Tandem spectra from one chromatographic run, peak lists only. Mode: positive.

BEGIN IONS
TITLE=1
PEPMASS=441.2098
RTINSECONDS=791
441.2130 100
439.2462 47
419.9796 21
382.2620 19
379.2168 20
353.1606 20
235.1436 23
183.0621 21
182.0818 24
164.0837 18
163.0666 18
137.0555 28
124.0466 26
123.0414 30
END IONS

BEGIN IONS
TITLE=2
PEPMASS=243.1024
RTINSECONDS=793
243.0987 78
215.8958 16
215.0681 19
211.0743 39
203.0664 29
201.0565 49
189.0535 100
187.0354 16
175.0376 17
174.0560 17
173.0595 22
155.0527 18
145.0660 25
131.0491 41
END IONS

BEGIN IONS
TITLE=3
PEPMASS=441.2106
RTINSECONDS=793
441.2096 100
439.2711 12
439.2245 38
253.1068 14
251.1209 24
209.0750 18
197.0752 19
181.0890 17
177.0899 14
167.0310 11
137.0552 13
123.0428 38
121.0622 13
109.0616 13
END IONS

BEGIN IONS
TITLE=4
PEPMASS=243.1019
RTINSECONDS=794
243.0986 69
229.0867 22
201.0549 26
200.0471 26
189.0539 100
187.0378 42
179.9858 17
175.0339 22
173.0543 27
161.9753 29
160.0511 18
153.0681 23
132.0538 19
131.0468 42
END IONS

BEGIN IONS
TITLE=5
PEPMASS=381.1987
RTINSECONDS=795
379.2466 9
379.2075 24
314.1455 19
313.1461 100
307.1486 9
257.0811 42
255.1095 9
215.0323 12
211.0987 9
203.0348 15
197.0764 17
187.0342 13
181.0849 10
137.0543 15
END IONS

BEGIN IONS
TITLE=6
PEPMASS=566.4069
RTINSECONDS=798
566.4083 100
564.6131 31
564.4158 16
563.4548 21
563.2861 21
449.2133 14
311.3085 25
310.3092 68
299.3030 21
282.2805 48
173.1350 18
151.1512 22
123.0402 34
95.0469 14
END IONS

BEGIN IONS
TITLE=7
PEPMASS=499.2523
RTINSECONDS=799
497.2417 74
496.2191 18
369.1841 22
338.2149 20
267.1169 18
259.0977 37
211.0927 22
207.0953 21
195.1022 22
181.0807 38
137.0619 22
123.0425 100
109.1065 21
101.0579 23
END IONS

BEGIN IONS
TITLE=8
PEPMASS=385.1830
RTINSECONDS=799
385.1805 100
383.3678 23
383.2397 35
383.2001 52
383.1789 58
383.1370 23
271.0822 21
255.1216 55
197.0745 24
181.0829 27
177.0923 23
163.0726 26
137.0583 33
123.0374 58
END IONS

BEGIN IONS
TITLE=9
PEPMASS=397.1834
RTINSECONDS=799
397.1873 100
395.2177 90
395.1604 81
377.4330 24
239.0882 23
237.1059 22
223.0918 44
209.0798 57
193.1179 21
181.1332 22
181.0882 35
147.0502 24
137.0554 58
95.0848 29
END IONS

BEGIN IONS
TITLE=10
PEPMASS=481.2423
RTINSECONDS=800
481.2416 100
479.2907 28
479.2368 27
428.2166 20
363.2105 29
307.1041 23
252.0711 27
251.0731 59
237.1508 25
235.1270 24
223.0966 27
123.0412 47
121.0602 20
116.0747 28
END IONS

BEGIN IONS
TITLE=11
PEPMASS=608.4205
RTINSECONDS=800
608.4227 100
606.3848 3
605.5211 2
605.4752 3
605.3729 4
605.3385 3
350.1443 2
349.1375 9
339.1956 2
323.1458 3
277.1441 2
263.1232 3
237.1086 2
123.0423 4
END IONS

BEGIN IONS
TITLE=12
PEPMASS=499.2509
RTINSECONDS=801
499.2564 100
497.2355 86
496.2235 24
369.1854 24
325.1620 23
279.1208 24
255.1228 47
239.0869 24
197.0777 27
191.0677 22
181.0841 40
165.0502 31
139.0346 22
123.0406 27
END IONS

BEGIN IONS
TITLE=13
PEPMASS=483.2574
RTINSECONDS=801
481.2841 36
481.2417 38
481.1878 25
405.2347 25
377.0991 27
335.1730 20
277.1416 21
237.1074 43
209.0807 34
207.1005 23
197.1104 21
137.0602 22
125.0191 22
123.0408 100
END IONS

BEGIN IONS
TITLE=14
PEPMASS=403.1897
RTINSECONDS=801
403.1922 100
401.2764 36
401.2196 60
401.1926 50
401.1272 18
359.2341 17
336.1253 35
335.1225 47
334.1230 46
211.0932 23
193.0267 20
179.0607 16
163.1114 16
123.0450 19
END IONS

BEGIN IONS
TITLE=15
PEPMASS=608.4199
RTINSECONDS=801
608.4207 100
591.4952 2
446.2237 1
441.2127 2
350.1455 3
349.1412 11
339.1647 1
335.1402 2
312.3748 2
295.1986 2
197.0767 1
181.0798 1
123.0404 2
97.0675 2
END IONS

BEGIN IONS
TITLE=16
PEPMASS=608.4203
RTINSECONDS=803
608.4280 100
605.4919 14
605.3757 18
605.2775 23
363.1782 15
350.1416 22
349.1461 35
323.1531 18
253.1151 15
235.1242 13
233.1152 15
153.0551 13
141.1609 22
123.0437 18
END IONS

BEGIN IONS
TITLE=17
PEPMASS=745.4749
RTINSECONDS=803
745.4764 100
743.6002 18
743.4991 22
743.4592 23
743.0187 24
742.5276 23
742.0316 25
741.5161 16
465.2326 17
301.1998 21
197.0781 16
193.0853 16
181.0813 21
170.9816 16
END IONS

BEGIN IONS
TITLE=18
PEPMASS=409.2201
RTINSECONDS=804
409.2200 100
407.2843 14
407.2424 34
407.2097 54
351.1533 20
349.1597 16
281.1360 24
251.0876 19
223.0928 24
209.0776 13
186.9972 16
181.0854 16
179.1038 23
80.9447 15
END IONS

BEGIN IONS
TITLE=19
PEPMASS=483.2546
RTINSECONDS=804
483.2601 56
481.3276 15
481.2754 72
481.2381 100
345.2130 16
279.1210 29
265.1382 17
265.0991 15
235.1312 18
221.1091 18
193.0851 20
181.0904 15
165.0567 15
123.0437 50
END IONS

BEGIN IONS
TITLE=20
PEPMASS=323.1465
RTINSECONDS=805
323.1488 100
321.2112 8
321.1603 16
311.1294 7
300.0945 6
299.0924 13
297.1148 8
282.0858 7
281.0806 39
271.0940 9
241.0480 6
239.0684 9
217.0480 6
165.0922 7
END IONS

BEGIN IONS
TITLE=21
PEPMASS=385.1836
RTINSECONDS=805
385.1843 100
383.2790 18
383.2073 69
383.1689 82
255.1213 34
253.1040 54
237.1142 23
235.1325 19
216.9213 19
197.1149 21
183.0653 31
181.0826 28
137.0565 44
123.0400 41
END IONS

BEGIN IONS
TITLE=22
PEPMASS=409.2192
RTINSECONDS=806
409.2197 100
407.2381 88
407.2041 53
407.1725 25
351.1761 32
337.1572 19
291.1658 29
251.1271 22
246.1096 21
223.0965 24
181.1220 27
178.0608 20
177.0895 26
123.0396 24
END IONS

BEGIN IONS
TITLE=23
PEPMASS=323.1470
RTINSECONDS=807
323.1457 100
321.3176 5
321.1658 12
297.1088 6
294.0718 4
281.0815 29
279.8944 4
265.0978 5
255.0662 7
239.0698 6
233.1510 5
183.0809 5
179.0691 5
163.1506 5
END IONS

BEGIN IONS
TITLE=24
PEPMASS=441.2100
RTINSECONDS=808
441.2131 49
439.2292 100
439.1823 15
383.1608 14
311.1429 27
295.1129 14
271.1128 15
251.1283 20
243.0645 15
209.0724 16
193.0831 22
181.0873 14
123.0806 18
123.0406 38
END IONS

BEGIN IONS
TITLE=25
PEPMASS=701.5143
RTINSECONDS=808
699.5881 13
699.5413 13
699.3511 12
645.3669 19
577.5065 9
576.5098 56
575.5051 100
573.4872 16
387.1785 9
263.2352 12
239.1230 8
155.0091 8
123.0413 11
81.0693 10
END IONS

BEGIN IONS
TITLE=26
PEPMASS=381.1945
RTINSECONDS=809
379.2448 19
379.2072 20
379.1689 19
321.1601 10
321.1355 10
319.1561 12
314.1447 15
313.1432 100
279.1180 10
257.0808 15
215.0360 9
209.0769 14
137.0574 10
123.0397 11
END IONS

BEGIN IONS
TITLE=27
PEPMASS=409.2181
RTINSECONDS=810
409.2174 100
407.2047 62
407.1721 36
350.2019 20
295.1521 25
249.1470 18
237.1052 23
223.0956 29
221.1169 20
216.9194 17
197.0827 20
191.1064 20
181.0807 28
123.0406 30
END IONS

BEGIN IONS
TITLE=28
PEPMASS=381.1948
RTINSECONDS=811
381.1920 65
379.2420 13
379.2068 15
379.1772 34
314.1461 12
313.1439 100
271.0960 12
257.0790 15
215.0729 12
209.0788 24
197.0805 14
123.0410 17
121.0618 12
97.0655 14
END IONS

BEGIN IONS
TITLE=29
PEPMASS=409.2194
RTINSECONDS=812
409.2223 100
407.2394 24
407.1927 82
389.2439 24
291.1170 23
245.0406 33
237.1091 31
209.0760 31
205.0831 26
195.0987 22
179.1045 23
135.0030 23
123.0400 41
90.9759 59
END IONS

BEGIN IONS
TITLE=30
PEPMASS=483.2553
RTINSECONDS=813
483.2570 100
481.2472 64
480.2536 18
450.0992 19
425.2484 17
409.2129 18
395.2050 14
349.1643 24
238.1152 22
237.1080 14
205.0825 20
197.0787 16
153.0587 22
123.0432 24
END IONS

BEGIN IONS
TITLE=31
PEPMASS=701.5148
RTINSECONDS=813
699.6136 18
699.3152 13
698.0004 15
576.5086 48
575.5048 100
573.4825 15
421.2720 10
367.1912 11
283.0447 10
263.2500 15
221.1146 10
183.0403 16
123.0409 11
109.1027 10
END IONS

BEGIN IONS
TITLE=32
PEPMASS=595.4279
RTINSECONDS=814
595.4296 100
593.4606 7
593.3512 19
593.2805 24
592.7614 6
559.5103 5
351.1813 8
341.2822 6
310.3065 17
259.1021 8
237.1074 12
234.1294 6
212.0969 6
191.0328 6
END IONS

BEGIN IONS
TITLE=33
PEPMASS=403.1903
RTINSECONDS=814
401.2906 79
401.2218 100
401.1822 74
336.1312 42
335.1219 96
322.9708 32
318.1340 30
304.2085 35
243.1458 29
213.1111 37
197.0758 60
165.0596 35
149.0952 32
119.0923 30
END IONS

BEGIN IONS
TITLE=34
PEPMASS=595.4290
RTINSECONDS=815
595.4298 100
593.3905 7
593.3347 9
593.2767 35
312.3273 8
293.1398 9
263.1269 7
253.1332 7
249.1093 10
189.0509 6
181.0838 8
148.0050 9
137.1315 7
123.0452 12
END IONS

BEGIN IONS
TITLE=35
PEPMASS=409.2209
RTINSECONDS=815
409.2213 100
407.2405 58
407.2133 40
407.1703 19
295.1588 29
251.1288 18
237.1054 26
235.0532 19
223.0976 31
153.0555 21
151.0293 18
125.0277 18
123.0409 18
97.0713 20
END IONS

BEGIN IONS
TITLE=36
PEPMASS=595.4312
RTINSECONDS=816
595.4280 100
593.5698 9
593.3412 13
593.2850 24
592.3807 9
591.6519 9
505.2212 10
425.2204 10
365.1900 12
323.1455 9
214.0578 9
190.9036 8
181.0854 8
101.0724 14
END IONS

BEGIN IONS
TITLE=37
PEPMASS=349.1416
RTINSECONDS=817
349.1418 100
347.2600 13
347.2134 5
347.1649 4
347.1347 5
303.1901 4
293.1461 5
277.1367 5
237.1117 11
226.9373 4
221.0840 5
187.1063 4
177.0884 6
139.0784 4
END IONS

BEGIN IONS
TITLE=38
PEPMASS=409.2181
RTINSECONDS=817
409.2207 100
407.2433 17
407.2020 49
381.0652 19
353.1600 18
291.1650 14
279.1107 14
237.1101 34
235.1363 15
223.0930 16
218.1282 16
209.0793 14
179.0669 21
123.0421 57
END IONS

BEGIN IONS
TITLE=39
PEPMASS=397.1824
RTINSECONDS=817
397.1865 100
395.2119 64
395.1688 29
395.1417 41
295.1157 18
268.1207 22
267.1228 21
265.1717 18
251.0885 25
209.0793 31
195.0967 30
193.0815 53
172.9164 20
119.9565 17
END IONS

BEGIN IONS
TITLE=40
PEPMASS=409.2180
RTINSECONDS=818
409.2237 100
407.2813 30
407.2020 80
391.2201 17
351.1365 17
349.3164 16
349.1982 26
339.1456 19
278.1169 17
237.1130 18
221.1080 17
181.0880 25
180.0709 18
120.9746 16
END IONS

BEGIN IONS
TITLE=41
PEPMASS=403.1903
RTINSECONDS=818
403.1899 100
401.2970 65
401.2388 35
401.1762 63
335.1213 58
334.1067 49
255.1117 43
197.0794 52
195.1012 44
137.0574 52
132.9838 31
123.0409 54
111.0806 34
95.0865 31
END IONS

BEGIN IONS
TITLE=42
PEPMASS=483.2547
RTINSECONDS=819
483.2599 80
481.2445 100
481.1939 11
480.3075 12
352.6784 11
345.2372 17
309.1708 13
237.1133 30
221.1183 16
209.0794 27
193.0808 9
169.0804 10
123.0424 11
97.0652 10
END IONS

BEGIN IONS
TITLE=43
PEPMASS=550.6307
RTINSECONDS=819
550.6284 100
548.2806 5
390.2091 5
347.1911 5
311.1443 5
305.8901 6
299.3618 7
298.3421 13
281.1230 5
267.1083 5
237.1117 5
223.0877 5
150.1252 5
137.0594 5
END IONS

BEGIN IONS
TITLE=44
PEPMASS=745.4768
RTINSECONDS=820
745.4754 100
743.5980 34
743.4692 30
742.0227 12
717.4390 16
623.5002 22
367.1930 14
333.2054 12
311.1506 12
301.2144 13
267.1251 19
241.0831 13
191.0048 13
123.0430 29
END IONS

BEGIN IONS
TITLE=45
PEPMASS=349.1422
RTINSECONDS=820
349.1418 100
347.2556 4
347.1822 5
347.1445 3
321.1804 2
293.1377 4
264.1594 2
240.0762 3
220.9817 2
209.0827 2
196.0735 2
193.0798 3
175.2250 2
80.9473 3
END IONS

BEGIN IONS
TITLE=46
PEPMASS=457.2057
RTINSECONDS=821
457.2111 100
455.2287 41
455.1886 20
418.9826 22
269.1366 28
267.1230 27
223.0933 20
205.0812 20
197.0782 22
195.1027 19
179.1051 22
165.0532 26
137.0576 73
123.0400 68
END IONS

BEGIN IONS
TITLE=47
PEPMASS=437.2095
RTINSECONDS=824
437.2093 100
435.3595 17
435.3268 20
435.2118 40
430.9533 16
375.1861 15
321.1767 15
309.1981 15
267.1175 24
236.1346 17
209.0782 24
181.0871 27
179.0664 20
163.1142 20
END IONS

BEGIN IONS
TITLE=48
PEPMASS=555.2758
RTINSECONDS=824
553.4088 36
553.2951 100
553.2576 70
552.6347 43
551.6431 65
427.2377 30
341.1519 27
281.1379 34
249.1098 40
236.1370 27
229.9637 26
209.0791 43
197.0781 30
123.0380 48
END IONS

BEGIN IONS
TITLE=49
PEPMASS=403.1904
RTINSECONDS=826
403.1855 100
401.2977 14
401.1760 40
335.1312 44
334.1122 23
320.1046 12
274.8951 12
255.1256 13
146.1047 14
145.0285 12
137.0579 26
124.0464 21
123.0399 39
121.0999 21
END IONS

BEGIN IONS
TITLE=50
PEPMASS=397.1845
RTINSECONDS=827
397.1827 100
395.2685 17
395.1999 56
395.1603 21
341.1563 17
311.1409 21
269.1560 19
197.0768 27
179.1048 23
167.0716 16
163.1506 16
123.0423 43
112.0856 22
95.0862 16
END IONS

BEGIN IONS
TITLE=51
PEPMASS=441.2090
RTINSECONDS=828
441.2150 39
439.2339 100
309.1330 29
295.1568 21
277.1361 14
267.1132 15
263.1269 16
237.1094 35
197.0889 22
181.0864 13
137.0579 40
123.0419 45
122.1058 16
103.0183 15
END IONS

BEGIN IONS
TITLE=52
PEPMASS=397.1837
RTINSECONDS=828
397.1853 100
395.2350 16
395.2060 17
395.1603 9
382.3837 10
285.1103 12
272.1229 9
267.1197 9
267.0731 11
251.1236 13
237.1090 11
209.0761 13
195.1009 11
123.0420 20
END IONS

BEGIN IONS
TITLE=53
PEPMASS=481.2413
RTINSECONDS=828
481.2426 100
479.2595 54
479.2255 51
421.1852 27
295.1582 59
251.0709 87
243.1735 27
237.1150 56
223.0924 49
195.1048 45
177.0902 27
137.0566 42
123.1306 25
123.0393 40
END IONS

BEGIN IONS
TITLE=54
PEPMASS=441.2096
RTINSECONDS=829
441.2128 100
439.2243 52
439.1835 30
403.1924 18
311.1483 22
255.1190 27
253.1449 24
251.1215 20
237.1083 29
225.0721 24
223.0955 19
182.0857 20
181.0833 21
121.0586 27
END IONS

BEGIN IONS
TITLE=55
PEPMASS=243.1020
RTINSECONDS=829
243.1031 87
228.2339 12
202.0583 24
201.0514 19
190.0674 11
189.0542 100
188.9571 11
185.0611 14
182.9542 17
173.0611 20
165.0715 16
153.0567 12
145.9514 12
131.0468 34
END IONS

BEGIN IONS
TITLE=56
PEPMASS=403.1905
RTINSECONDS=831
403.1872 100
401.2285 15
361.2500 15
345.2341 18
335.1259 29
334.1120 19
311.1501 13
271.1159 21
255.1167 15
229.0549 16
209.0812 12
179.0798 16
172.0535 12
123.0422 18
END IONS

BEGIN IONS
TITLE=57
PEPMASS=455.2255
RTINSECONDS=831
455.2198 100
453.3390 43
453.2616 53
453.2105 87
381.8058 23
210.1440 21
209.0788 31
193.0806 27
192.1141 21
187.0374 22
181.0825 37
137.0589 29
123.0400 26
121.0610 37
END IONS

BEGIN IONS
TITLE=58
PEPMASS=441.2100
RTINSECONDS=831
441.2069 100
439.2960 32
439.2236 66
439.1904 61
295.1506 25
267.1189 35
255.1222 28
237.1167 34
209.0794 25
197.0769 35
195.0751 24
193.0847 48
181.0803 31
123.0427 81
END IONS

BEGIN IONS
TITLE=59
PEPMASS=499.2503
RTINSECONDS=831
499.2533 100
497.2373 92
379.1765 22
367.1619 29
361.1352 21
309.1695 22
293.1757 20
265.1171 31
197.0799 24
195.0971 39
181.0825 47
179.0581 27
164.0824 20
123.0443 46
END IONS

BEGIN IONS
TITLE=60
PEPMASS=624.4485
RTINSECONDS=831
624.4449 100
622.3194 21
622.0320 7
621.3196 14
563.2795 6
537.3857 15
461.2309 15
365.1723 6
278.1409 6
249.1111 6
237.1134 8
207.0378 5
181.0834 6
180.0731 6
END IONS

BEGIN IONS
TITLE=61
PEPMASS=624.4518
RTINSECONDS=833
624.4502 100
622.3111 13
622.0261 27
621.4100 12
621.3280 15
585.4239 15
561.2938 21
537.3990 9
461.2256 9
311.3079 11
223.0996 17
197.0783 10
170.9949 15
165.0527 9
END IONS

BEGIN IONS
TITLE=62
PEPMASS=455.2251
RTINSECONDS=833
455.2252 100
453.2410 32
453.2020 23
453.1667 15
367.1727 22
329.1575 17
325.1685 16
271.1165 18
251.1279 16
239.0962 22
209.0827 19
195.0983 25
181.0824 15
123.0410 19
END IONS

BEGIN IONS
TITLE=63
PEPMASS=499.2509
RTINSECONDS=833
499.2538 97
497.2443 100
496.2490 20
293.1328 27
267.1172 19
253.1409 21
251.1339 26
249.1425 32
240.0836 22
226.9624 21
219.1057 19
165.0882 23
137.0580 34
123.0414 25
END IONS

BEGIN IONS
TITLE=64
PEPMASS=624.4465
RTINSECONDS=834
624.4517 100
622.0278 26
621.3989 18
621.3045 55
474.2155 13
460.2160 12
379.2383 14
339.1761 16
295.1516 13
291.1397 14
251.1225 13
247.1707 12
135.0803 15
123.0462 14
END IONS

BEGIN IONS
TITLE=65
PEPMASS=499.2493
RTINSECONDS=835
499.2487 100
497.2346 66
496.2269 14
439.9750 12
409.1754 16
336.7976 13
255.1166 13
251.1311 25
235.0897 12
209.0753 15
179.0706 13
164.0805 11
137.0556 25
123.0417 14
END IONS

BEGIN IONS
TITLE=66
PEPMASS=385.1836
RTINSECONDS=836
385.1815 100
383.2036 13
383.1631 11
311.1417 17
255.1195 13
237.1137 19
221.1176 16
183.0607 13
179.1025 9
140.0468 10
137.0591 18
135.0792 10
125.0626 8
123.0418 24
END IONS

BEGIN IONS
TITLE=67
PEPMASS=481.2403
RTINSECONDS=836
481.2441 100
479.3256 30
479.2533 39
423.2309 26
349.1960 20
295.1490 28
251.0640 69
237.1079 35
233.1255 20
195.1007 23
179.0677 46
124.0460 28
123.0411 64
121.0622 21
END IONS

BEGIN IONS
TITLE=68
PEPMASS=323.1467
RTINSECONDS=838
323.1485 100
321.1617 9
299.0864 16
297.1077 5
282.0877 11
281.0805 23
261.9020 11
255.0600 7
239.0704 7
219.1041 4
211.0743 5
205.1067 5
193.0827 7
90.9782 6
END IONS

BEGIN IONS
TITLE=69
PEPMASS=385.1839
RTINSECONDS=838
385.1812 100
383.3100 36
383.2079 19
383.1617 37
295.1443 22
255.1176 30
237.1075 35
229.0970 17
211.0961 16
184.0716 14
177.0881 15
137.0556 76
123.0431 41
80.9473 14
END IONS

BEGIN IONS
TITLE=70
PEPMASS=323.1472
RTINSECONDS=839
323.1470 100
321.2423 7
321.1726 6
297.1091 6
281.0815 32
265.0948 8
255.0723 8
241.0466 6
239.0687 8
237.1087 6
235.1274 5
191.0698 5
183.0545 6
90.9759 8
END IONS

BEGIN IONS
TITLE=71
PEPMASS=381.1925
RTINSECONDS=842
381.1895 100
379.2507 25
379.1758 30
323.1561 19
313.1483 61
258.0818 16
257.0815 23
241.0499 17
237.1091 16
221.1153 16
209.0750 17
197.0799 17
181.0836 14
137.0571 36
END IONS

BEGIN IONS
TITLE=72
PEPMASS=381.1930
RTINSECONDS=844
381.1921 57
379.2130 20
379.1749 22
314.1479 15
313.1435 100
257.0867 20
249.1388 14
209.0813 14
195.1004 14
191.0659 14
189.0072 13
137.0574 29
123.0407 18
121.0653 18
END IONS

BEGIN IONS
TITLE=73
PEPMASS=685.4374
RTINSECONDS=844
685.4377 100
685.2952 1
END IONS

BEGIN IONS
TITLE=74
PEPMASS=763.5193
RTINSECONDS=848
761.5246 20
761.4382 15
761.3918 26
760.5330 17
644.8896 14
559.5253 21
487.4201 14
350.2047 16
335.0435 16
253.1296 14
197.0805 16
197.0569 15
195.0572 12
101.0714 100
END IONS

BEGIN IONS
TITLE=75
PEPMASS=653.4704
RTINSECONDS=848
653.4692 100
651.3384 10
650.4543 8
353.1187 12
345.1833 10
299.3101 13
277.1423 7
265.1082 7
237.1108 12
223.1330 7
219.0044 10
197.0795 8
177.0889 10
77.9735 8
END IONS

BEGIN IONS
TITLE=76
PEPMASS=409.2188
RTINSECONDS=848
409.2190 100
407.2787 29
407.2431 54
407.2036 68
393.1588 16
371.1565 21
291.1889 15
281.0784 24
251.1200 17
245.0689 15
202.8797 14
193.0834 14
190.9697 15
153.0552 23
END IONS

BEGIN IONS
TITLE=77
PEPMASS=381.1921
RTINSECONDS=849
381.1867 100
379.2433 14
379.2072 17
379.1729 59
321.1688 16
314.1516 20
313.1464 75
271.0955 14
237.1103 18
193.0854 21
181.0850 19
177.0891 18
137.0581 21
123.0434 15
END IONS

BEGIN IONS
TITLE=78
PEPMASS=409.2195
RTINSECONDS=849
409.2207 100
407.2393 31
407.2007 46
374.3435 15
349.1545 14
273.0678 16
237.1425 20
225.0730 17
193.0868 22
177.0882 17
171.0962 15
163.0729 17
125.0607 15
123.0418 22
END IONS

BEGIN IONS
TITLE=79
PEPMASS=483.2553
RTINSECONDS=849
483.2606 72
481.2395 100
480.2935 22
480.2431 35
477.2487 28
427.2918 24
393.3454 22
237.1153 53
211.1383 21
193.0960 19
181.0862 19
137.0568 43
123.0448 43
101.0594 20
END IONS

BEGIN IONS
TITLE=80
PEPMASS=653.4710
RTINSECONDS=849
653.4706 100
651.4738 16
651.3422 12
650.4374 10
513.2496 9
328.1684 9
261.1440 8
249.1087 11
237.1181 10
226.0786 8
183.0634 14
123.0413 9
122.0682 8
121.1005 14
END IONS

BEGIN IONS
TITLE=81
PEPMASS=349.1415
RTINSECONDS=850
349.1436 100
347.2520 7
347.2275 9
347.1618 7
317.1355 3
283.1080 4
282.2712 3
216.0226 3
189.0565 3
184.9781 3
163.1102 3
150.0680 3
148.0354 3
123.0418 6
END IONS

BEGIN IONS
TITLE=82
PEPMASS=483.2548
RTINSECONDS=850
483.2576 100
481.2428 74
480.2457 14
354.1960 21
351.1867 19
325.1666 18
309.1652 19
255.1159 21
251.1242 19
197.0801 23
149.0626 16
139.0660 18
137.0563 25
123.0424 46
END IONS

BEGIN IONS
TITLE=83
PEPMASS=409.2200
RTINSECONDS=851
409.2223 100
407.2408 21
407.2013 32
407.1689 19
349.1652 23
282.1467 9
237.1109 10
221.1153 10
194.0890 8
181.0831 17
179.1043 10
177.0884 11
163.0721 14
123.0421 18
END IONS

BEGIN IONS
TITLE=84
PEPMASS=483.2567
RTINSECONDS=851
483.2551 100
481.2444 51
481.2004 26
363.2009 15
353.1808 18
293.1386 16
283.1164 18
274.0420 14
255.1277 20
253.1026 20
251.1253 28
223.0913 16
123.0868 16
123.0411 31
END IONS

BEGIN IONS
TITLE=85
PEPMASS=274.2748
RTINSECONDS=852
274.2759 100
270.2238 3
256.2619 10
256.1394 6
213.0525 5
203.0882 4
202.0847 4
187.0425 4
176.0465 4
174.1309 4
174.0913 3
172.0721 6
144.0820 5
90.9763 6
END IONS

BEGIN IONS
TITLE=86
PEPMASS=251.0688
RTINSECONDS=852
251.0683 100
209.0960 13
204.1712 19
193.1326 21
193.0830 67
167.0609 15
165.9812 17
158.9573 19
125.0204 38
123.1216 21
107.9669 27
95.0877 23
END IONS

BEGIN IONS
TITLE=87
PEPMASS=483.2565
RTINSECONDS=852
481.2486 100
481.1488 19
480.3500 27
480.2607 27
351.1808 28
325.1282 24
295.1542 24
269.1252 22
253.1501 19
253.0884 20
237.1122 42
235.1304 22
139.0722 29
123.0422 44
END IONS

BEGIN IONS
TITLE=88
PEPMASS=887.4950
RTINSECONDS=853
887.5012 100
885.7461 15
609.2686 10
607.2373 13
606.2325 16
605.2276 21
509.2940 9
455.2142 9
407.1596 9
329.0276 10
271.0013 8
209.0753 8
195.1005 13
153.0528 8
END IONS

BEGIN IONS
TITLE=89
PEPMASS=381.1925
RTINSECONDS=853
381.1890 100
379.2249 22
379.1711 49
319.1505 14
314.1441 22
313.1494 61
257.0909 18
237.1125 27
209.0807 23
207.0998 17
193.0810 15
173.0557 17
163.0740 15
101.0717 14
END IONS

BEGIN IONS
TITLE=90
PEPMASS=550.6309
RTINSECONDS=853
550.6315 100
339.1398 5
298.3485 12
277.1451 5
253.1396 6
249.1142 6
223.0932 5
195.1046 6
195.0641 5
194.1036 5
165.0496 7
139.0040 7
123.0410 7
115.9667 6
END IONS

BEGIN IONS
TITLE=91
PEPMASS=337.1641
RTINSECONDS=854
337.1626 100
335.2188 33
335.1839 54
322.3318 15
321.3115 31
277.1469 27
259.7910 13
223.1015 15
209.0769 17
181.0880 21
178.0910 22
162.0621 13
135.0092 13
83.0868 13
END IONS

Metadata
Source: Citrus sinensis
Mass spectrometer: maXis 4G
Preparation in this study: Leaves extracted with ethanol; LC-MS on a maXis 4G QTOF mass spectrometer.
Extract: ethanol
Method: maXis 4G LC-MS
Material: leaf
Study: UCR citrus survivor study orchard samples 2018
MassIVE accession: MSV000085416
